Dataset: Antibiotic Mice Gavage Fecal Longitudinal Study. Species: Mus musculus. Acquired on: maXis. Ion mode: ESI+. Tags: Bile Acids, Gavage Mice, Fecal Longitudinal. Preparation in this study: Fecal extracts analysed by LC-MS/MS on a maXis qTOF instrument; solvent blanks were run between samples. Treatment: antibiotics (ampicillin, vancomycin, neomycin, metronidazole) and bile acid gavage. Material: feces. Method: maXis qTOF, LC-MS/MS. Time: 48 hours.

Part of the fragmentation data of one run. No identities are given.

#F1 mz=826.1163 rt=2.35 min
**above 50% of base peak** 622.026
**10-50%** 188.070 205.096 623.036
**below 10%** 138.057 145.054 151.041 184.072 186.079 189.071 204.086 220.113 245.117 252.069 394.184 492.199 621.937 714.964

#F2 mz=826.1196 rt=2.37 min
**above 50% of base peak** 622.029
**10-50%** 188.071 205.098
**below 10%** 146.061 168.064 188.036 189.073 190.076 204.084 206.103 220.120 352.105 360.099 366.147 469.167 576.216 622.108 623.035

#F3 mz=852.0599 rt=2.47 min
**above 50% of base peak** 204.088 274.090 292.102 366.139
**10-50%** 138.057 168.066 186.070 205.088 229.158 275.101 293.104 367.147
**below 10%** 179.040 197.045 214.071 231.174 256.079 657.237

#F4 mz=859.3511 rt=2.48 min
**above 50% of base peak** 204.086
**10-50%** 126.055 163.061 168.061 173.094 186.077 205.090 274.091 325.113 366.137 501.265 528.197 704.345 705.339
**below 10%** 127.041 145.049 292.100 367.149

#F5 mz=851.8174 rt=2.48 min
**above 50% of base peak** 274.092
**10-50%** 138.052 167.033 168.066 186.077 204.088 229.155 231.168 275.096 292.068 292.102 366.135 367.146 657.242
**below 10%** 121.030 230.152 293.102 622.029

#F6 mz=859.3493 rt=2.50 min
**above 50% of base peak** 163.060 204.086 704.349
**10-50%** 173.091 325.114 366.137 454.213 528.191 532.261 705.346
**below 10%** 145.050 186.074 205.088 274.139 501.267 535.237 690.239 706.351

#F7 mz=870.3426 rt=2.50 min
**above 50% of base peak** 163.060 204.086
**10-50%** 145.048 168.063 173.091 325.120 347.093 366.135 528.179 690.253 704.350 726.315 727.337
**below 10%** 138.044 205.093 627.261 697.284 705.341

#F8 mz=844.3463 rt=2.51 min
**above 50% of base peak** 204.085 704.348
**10-50%** 163.060 173.090 186.073 366.139 367.147 502.264 705.346
**below 10%** 138.057 145.048 295.092 325.111 330.160 431.216 532.276 690.242 706.341

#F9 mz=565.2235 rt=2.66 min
**above 50% of base peak** 134.097
**10-50%** 135.098 197.127 223.108
**below 10%** 127.037 151.124 195.103 227.066 241.115 303.132 305.152 315.117 349.129 350.141 367.154 385.162 403.170 475.182

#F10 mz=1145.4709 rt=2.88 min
**above 50% of base peak** 497.260
**10-50%** 461.243 498.264 499.263 659.308 821.372 822.366 983.418
**below 10%** 186.079 204.091 234.148 265.107 348.156 366.139 479.247 623.296 660.319 823.372

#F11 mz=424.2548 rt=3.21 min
**above 50% of base peak** 123.056
**10-50%** 120.083 309.075
**below 10%** 110.076 124.059 134.100 136.077 152.067 177.051 178.094 187.040 198.088 199.183 226.098 236.136 246.111 280.128 360.173

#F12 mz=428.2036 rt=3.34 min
**above 50% of base peak** 184.073
**10-50%** 104.108 124.997 215.137
**below 10%** 86.100 98.096 119.087 125.094 136.040 145.022 180.085 185.073 189.109 226.080 240.119 244.163 278.064 297.087

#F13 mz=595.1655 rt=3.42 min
**above 50% of base peak** 177.054
**10-50%** 156.078 265.153 439.104
**below 10%** 110.073 145.029 157.081 167.067 171.066 181.051 266.097 350.078 381.095 409.086 417.170 440.113 463.104 511.137

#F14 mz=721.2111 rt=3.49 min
**above 50% of base peak** 162.055 190.051 208.059
**10-50%** 116.072 172.038 191.050 207.062 209.067 270.078 316.079 334.091 352.110 478.137
**below 10%** 116.046 177.051 235.076 317.093 335.091

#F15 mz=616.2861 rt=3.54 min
**above 50% of base peak** 177.054
**10-50%** 145.028 178.057
**below 10%** 147.043 149.062 157.074 162.055 180.102 185.094 220.096 234.135 265.154 291.127 386.199 400.221 441.187 442.199 562.245

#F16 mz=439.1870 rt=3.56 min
**above 50% of base peak** 184.074 201.054 323.092
**10-50%** 119.049 136.078 147.045 177.053 187.109 213.124 220.142 237.086 256.062 265.087 275.173 291.066 324.091 325.100 394.160

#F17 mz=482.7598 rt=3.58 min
**above 50% of base peak** 177.055 187.143 308.196
**10-50%** 86.099 116.072 163.038 209.075 215.137 220.095 226.117 237.126 322.211 425.208
**below 10%** 219.113 234.112 290.184 292.199 467.216

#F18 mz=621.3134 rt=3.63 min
**above 50% of base peak** 540.004
**10-50%** 116.073 177.054 178.057 207.062 220.119 263.135 265.154 295.162 323.159 331.950 393.970 413.976 415.973 475.996 477.987 541.012 558.016

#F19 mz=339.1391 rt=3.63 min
**above 50% of base peak** 177.054
**10-50%** 145.028 178.057
**below 10%** 116.071 121.029 131.049 136.072 149.057 162.031 164.080 166.089 179.051 208.067 213.086 222.111 238.136 253.054 326.102

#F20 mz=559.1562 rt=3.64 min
**above 50% of base peak** 162.055
**10-50%** 190.049 208.058
**below 10%** 146.059 160.082 163.057 174.057 177.052 191.060 192.066 209.062 249.117 251.135 262.072 269.146 297.139 311.209 556.329

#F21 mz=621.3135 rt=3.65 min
**above 50% of base peak** 540.006
**10-50%** 116.071 177.053 263.138 295.167 333.193 393.969 415.971 455.986 475.994 477.991 541.010 558.018
**below 10%** 207.067 265.157 291.941 293.151 413.976

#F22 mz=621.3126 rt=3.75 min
**above 50% of base peak** 477.990 540.006
**10-50%** 120.080 177.053 263.137 295.167 313.174 393.971 395.971 415.970 455.987 475.991 541.010 558.019
**below 10%** 145.032 222.100 351.961 413.972

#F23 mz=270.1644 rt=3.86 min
**above 50% of base peak** 147.045
**10-50%** 91.055 112.112 119.051 148.047 150.067 155.119 163.074 191.071
**below 10%** 129.136 133.061 151.074 156.118 163.053 165.084 192.079 204.101 248.125

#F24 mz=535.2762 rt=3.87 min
**above 50% of base peak** 116.072 120.081 132.066 245.150 263.140
**10-50%** 86.098 112.077 121.085 130.087 131.089 225.161 227.139 243.169 246.150 253.153 264.140 271.165 273.142

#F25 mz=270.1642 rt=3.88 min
**above 50% of base peak** 147.045 191.071
**10-50%** 91.056 112.115 113.074 119.049 148.048 150.064 155.114 163.077 192.071
**below 10%** 84.082 103.058 135.047 160.052 165.091 204.104 248.129

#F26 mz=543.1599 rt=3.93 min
**above 50% of base peak** 146.060
**10-50%** 147.061 162.055 174.053
**below 10%** 120.078 130.068 139.112 162.037 163.052 175.044 177.061 190.049 192.066 201.094 208.061 233.164 246.080 465.233

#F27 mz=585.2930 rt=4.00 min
**above 50% of base peak** 166.049
**10-50%** 120.082 138.053 167.053 181.095 295.165 585.294
**below 10%** 109.052 116.070 122.059 126.056 148.041 177.051 182.100 233.165 279.135 323.152 541.260

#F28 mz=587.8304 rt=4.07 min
**above 50% of base peak** 166.049 187.143 585.290 586.294
**10-50%** 86.097 101.069 167.055 177.055 190.051 197.128 213.114 215.135 263.139 274.124 295.161 329.169 373.278 541.253

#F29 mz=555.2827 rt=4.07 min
**above 50% of base peak** 136.040
**10-50%** 137.042 177.055 221.126 265.154 555.283
**below 10%** 120.080 144.103 148.003 181.122 196.051 204.098 215.137 246.111 264.172 266.158 266.193 511.261

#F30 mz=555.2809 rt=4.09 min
**above 50% of base peak** 136.039
**10-50%** 137.040 147.040 215.139 265.155 511.257 555.280
**below 10%** 107.087 116.072 177.055 216.055 218.113 229.117 266.160 293.143 323.095 324.089 326.177

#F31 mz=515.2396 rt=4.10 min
**above 50% of base peak** 177.053
**10-50%** 145.030 178.057 222.126 271.058
**below 10%** 86.098 119.052 127.047 146.064 162.055 199.146 208.056 209.132 215.139 248.126 297.115 304.149 321.171

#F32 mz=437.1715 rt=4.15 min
**above 50% of base peak** 378.094
**10-50%** 147.045 259.038 318.061 349.074 379.099 420.139
**below 10%** 160.042 203.117 204.102 306.060 316.056 317.069 348.090 350.078 363.069 366.094 380.110

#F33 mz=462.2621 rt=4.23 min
**above 50% of base peak** 116.071 120.081 172.132
**10-50%** 86.098 126.025 173.135 200.127 263.141
**below 10%** 95.048 112.079 136.123 159.114 161.132 200.093 236.108 264.115 277.207 333.129

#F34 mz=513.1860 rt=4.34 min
**above 50% of base peak** 177.053
**10-50%** 126.021 145.027 178.055 208.061 337.255 462.260
**below 10%** 145.102 159.116 189.130 199.146 209.132 213.161 227.140 227.176 241.195 243.174 319.239

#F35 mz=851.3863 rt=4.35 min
**above 50% of base peak** 177.054 265.152 411.191
**10-50%** 178.056 235.144 266.157 291.132 412.197 441.199 442.203
**below 10%** 147.045 207.062 218.117 236.146 248.127 261.123 292.136 413.198

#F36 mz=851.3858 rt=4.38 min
**above 50% of base peak** 177.053 265.153
**10-50%** 145.027 147.042 177.026 207.070 235.148 411.192 412.201 441.199 442.218
**below 10%** 266.167 268.168 285.151 291.142 291.235 341.135 632.492

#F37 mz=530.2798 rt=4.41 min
**above 50% of base peak** 179.034
**10-50%** 126.021 145.103 147.116 148.003 180.037 197.041 355.147 387.249 388.254 404.290 450.297
**below 10%** 137.063 177.056 177.123 211.152 229.157 235.089

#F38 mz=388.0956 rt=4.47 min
**above 50% of base peak** 228.047
**10-50%** 144.082 147.044 229.053
**below 10%** 117.065 119.050 120.053 141.103 186.127 189.132 193.048 194.058 225.158 227.000 230.042 253.156 278.066 289.177

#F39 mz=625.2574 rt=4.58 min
**above 50% of base peak** 622.029
**10-50%** 540.005 623.030
**below 10%** 201.049 297.115 323.089 329.961 331.951 351.959 393.970 413.975 415.971 455.986 460.180 475.993 477.988 541.013 558.019

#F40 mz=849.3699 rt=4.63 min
**above 50% of base peak** 177.055 439.186
**10-50%** 147.043 323.090 411.189 440.186 557.231 585.223 586.226 587.231 615.231 616.226
**below 10%** 124.038 178.059 208.062 412.192 413.275 673.307

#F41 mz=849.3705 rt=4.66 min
**above 50% of base peak** 177.057 413.272 439.183
**10-50%** 147.041 162.058 207.070 245.184 282.180 292.133 323.092 411.194 440.194 585.221 586.223 607.281 615.236 720.380
**below 10%** 277.224

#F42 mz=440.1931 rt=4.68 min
**above 50% of base peak** 177.055
**10-50%** 145.029 178.059
**below 10%** 117.034 121.064 146.029 150.138 201.056 221.122 222.084 265.155 266.156 293.198 319.189 323.093 419.263 422.172 423.157

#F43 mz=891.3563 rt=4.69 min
**above 50% of base peak** 177.055 291.136
**10-50%** 181.050 236.101 381.128 387.147 439.188 579.190 873.350
**below 10%** 145.030 178.058 235.100 415.135 416.146 441.197 565.215 581.206 609.193

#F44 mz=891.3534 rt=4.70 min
**above 50% of base peak** 177.053 291.129
**10-50%** 167.071 292.137 401.112 413.119 415.137 416.131 439.188 579.182 609.209 873.347
**below 10%** 178.054 381.129 382.148 387.141 565.193 629.207

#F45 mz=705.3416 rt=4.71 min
**above 50% of base peak** 208.061
**10-50%** 126.023 146.058 162.053 177.053 190.050 209.066 263.138 462.271 480.271
**below 10%** 73.891 163.055 165.091 206.046 207.058 213.122 322.125 373.273

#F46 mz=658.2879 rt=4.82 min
**above 50% of base peak** 151.075
**10-50%** 126.022 175.077 177.057 177.088 191.106 192.110 205.120 207.179 247.093 290.176 327.110 332.186 344.191
**below 10%** 193.154 231.129 333.193 482.247

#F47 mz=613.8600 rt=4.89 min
**above 50% of base peak** 177.054 439.187
**10-50%** 145.028 165.088 213.159 245.078 316.115 359.201 387.179 429.197 440.180 464.214 468.255
**below 10%** 135.065 137.130 178.058 292.165 470.231

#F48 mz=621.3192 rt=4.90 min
**above 50% of base peak** 540.004
**10-50%** 124.040 331.947 393.968 413.981 455.990 457.986 475.997 477.986 541.006 558.019
**below 10%** 287.951 289.943 311.942 338.263 351.961 414.979 415.973

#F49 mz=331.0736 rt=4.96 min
**above 50% of base peak** 228.047
**10-50%** 167.071 182.059 194.060 229.051
**below 10%** 115.055 128.061 142.064 148.062 152.107 156.074 159.029 166.068 184.072 195.062 213.028 230.041 271.112

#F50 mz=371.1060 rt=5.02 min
**above 50% of base peak** 228.047
**10-50%** 194.059 216.199 229.049 230.043
**below 10%** 110.074 129.055 131.093 139.044 145.065 177.059 200.051 200.204 203.181 203.228 206.106 227.944 242.078

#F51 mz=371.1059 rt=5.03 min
**above 50% of base peak** 228.046
**10-50%** 229.051
**below 10%** 120.980 123.115 148.047 153.994 159.026 160.033 166.040 175.036 175.123 182.058 184.077 184.208 194.052 200.207 230.037 317.146

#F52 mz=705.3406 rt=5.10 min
**above 50% of base peak** 462.264
**10-50%** 162.057 190.049 208.063 227.143 263.138 319.245 337.253 338.257 463.267 530.254
**below 10%** 126.022 148.004 209.062 211.145 228.046 352.164 380.182

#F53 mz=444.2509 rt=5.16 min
**above 50% of base peak** 138.091
**10-50%** 122.062 130.049 140.109 145.028 165.098 177.056 207.148 251.175
**below 10%** 146.023 146.064 151.048 171.123 187.140 213.165 228.041 235.139 279.179

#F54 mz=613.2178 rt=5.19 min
**above 50% of base peak** 177.055
**10-50%** 145.030 178.054 420.150 437.167
**below 10%** 105.069 130.084 146.033 183.114 191.147 246.107 341.186 359.206 378.094 422.160 438.173 463.152 610.382

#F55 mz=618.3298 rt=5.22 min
**above 50% of base peak** 328.200 540.008
**10-50%** 116.071 120.081 197.128 201.141 215.117 227.157 263.138 284.172 329.205 351.964 356.197 393.974 455.981 475.997 477.990 558.015

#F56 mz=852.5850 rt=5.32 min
**above 50% of base peak** 361.284 379.297
**10-50%** 229.159 362.289 365.319 380.298
**below 10%** 192.072 246.147 263.139 273.182 336.116 344.257 345.245 363.295 379.044 381.310 464.068 808.404

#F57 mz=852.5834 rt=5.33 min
**above 50% of base peak** 361.284 379.292
**10-50%** 362.287 380.297
**below 10%** 115.040 213.122 235.134 247.057 255.176 334.105 345.200 345.267 361.180 365.314 366.314 379.160 383.327 531.212

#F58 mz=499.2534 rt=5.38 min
**above 50% of base peak** 123.044 147.043 305.211
**10-50%** 163.077 277.213 306.212 329.209
**below 10%** 124.046 137.062 141.017 149.063 177.092 189.053 217.047 338.262 353.215 370.208 381.206

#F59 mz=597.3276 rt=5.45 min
**above 50% of base peak** 210.089 238.083
**10-50%** 211.090 239.084 256.090 323.171 324.185 351.165
**below 10%** 86.093 162.051 187.148 213.156 229.161 230.115 232.165 272.172 295.184 436.260

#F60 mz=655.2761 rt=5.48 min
**above 50% of base peak** 655.275
**below 10%** 133.102 137.129 147.046 158.060 165.092 174.060 186.143 263.184 266.189 337.214 381.235 461.267 479.280 481.295 530.279 596.265 653.341

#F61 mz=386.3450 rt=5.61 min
**above 50% of base peak** 350.302
**10-50%** 95.069 95.088 135.112 351.310 367.335
**below 10%** 91.057 96.074 119.079 121.099 135.081 136.124 154.152 186.142 280.266 281.261 332.282 368.336

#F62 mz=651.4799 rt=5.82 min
**above 50% of base peak** 337.234
**10-50%** 335.218 338.238
**below 10%** 109.099 137.132 161.128 165.091 177.054 177.167 191.112 199.150 203.175 205.158 244.099 280.227 339.238 473.322 475.353

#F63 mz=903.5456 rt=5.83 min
**above 50% of base peak** 589.300
**10-50%** 590.271 590.305 591.303
**below 10%** 121.083 175.081 191.073 215.176 281.171 347.125 368.051 372.167 417.321 441.143 593.222 606.447 698.329 805.266

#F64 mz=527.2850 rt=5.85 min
**above 50% of base peak** 123.045 333.240
**10-50%** 124.048 147.045 305.246 334.246 398.239
**below 10%** 95.086 137.064 149.061 177.086 245.044 351.253 357.240 358.250 381.243 399.253 409.238

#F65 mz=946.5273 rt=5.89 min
**above 50% of base peak** 462.237 569.334 577.296 716.400
**10-50%** 116.071 229.159 263.142 315.168 412.220 428.253 525.305 541.344 551.327 575.319 578.304 603.323 717.403 832.451

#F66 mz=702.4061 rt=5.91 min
**above 50% of base peak** 333.180
**10-50%** 334.184 474.260
**below 10%** 116.073 169.135 214.140 215.139 227.172 229.153 287.179 315.179 334.141 335.186 446.266 475.241 475.275 560.355 587.339

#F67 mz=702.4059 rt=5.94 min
**above 50% of base peak** 333.183
**10-50%** 229.155 287.178 334.182 446.266 474.264
**below 10%** 95.047 187.109 207.113 274.104 288.181 309.199 343.157 389.247 402.232 428.252 444.232 699.383

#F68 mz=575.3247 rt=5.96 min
**above 50% of base peak** 271.180
**10-50%** 124.112 158.097 172.114 206.098 272.179 299.173 319.184 399.249
**below 10%** 116.070 141.019 213.124 229.157 253.194 300.179 320.185 347.178 400.250

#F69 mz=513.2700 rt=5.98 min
**above 50% of base peak** 123.044 305.208
**10-50%** 147.045 306.206
**below 10%** 124.049 137.059 149.060 163.073 177.089 179.107 189.051 277.215 278.219 319.259 329.211 353.208 370.222 383.222

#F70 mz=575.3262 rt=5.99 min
**above 50% of base peak** 271.178
**10-50%** 158.095 159.094 206.098 272.185 299.172 319.182 399.247
**below 10%** 136.080 147.045 151.075 172.115 213.163 229.155 239.048 271.137 300.177 400.254

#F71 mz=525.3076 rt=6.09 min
**above 50% of base peak** 184.074
**10-50%** 185.077 269.166
**below 10%** 126.136 131.119 149.130 156.089 163.144 179.183 209.091 222.084 227.176 232.178 234.164 270.171 297.160 327.179 417.195

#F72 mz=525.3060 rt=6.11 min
**above 50% of base peak** 184.075 269.162
**10-50%** 107.085 185.076 270.166
**below 10%** 85.038 125.063 152.050 153.089 159.095 177.151 185.178 199.122 207.026 235.098 248.125 292.108 297.164

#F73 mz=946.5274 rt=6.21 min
**above 50% of base peak** 229.153 263.138 412.223 462.237 525.308 569.329 577.301 716.402 831.462
**10-50%** 315.170 428.252 463.242 497.309 541.336 578.306 603.320 717.401 832.468

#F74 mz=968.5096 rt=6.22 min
**above 50% of base peak** 968.510
**below 10%** 195.107 202.122 255.952 277.291 370.264 442.353 595.297 639.356 735.393 853.425 854.448 871.516 925.474
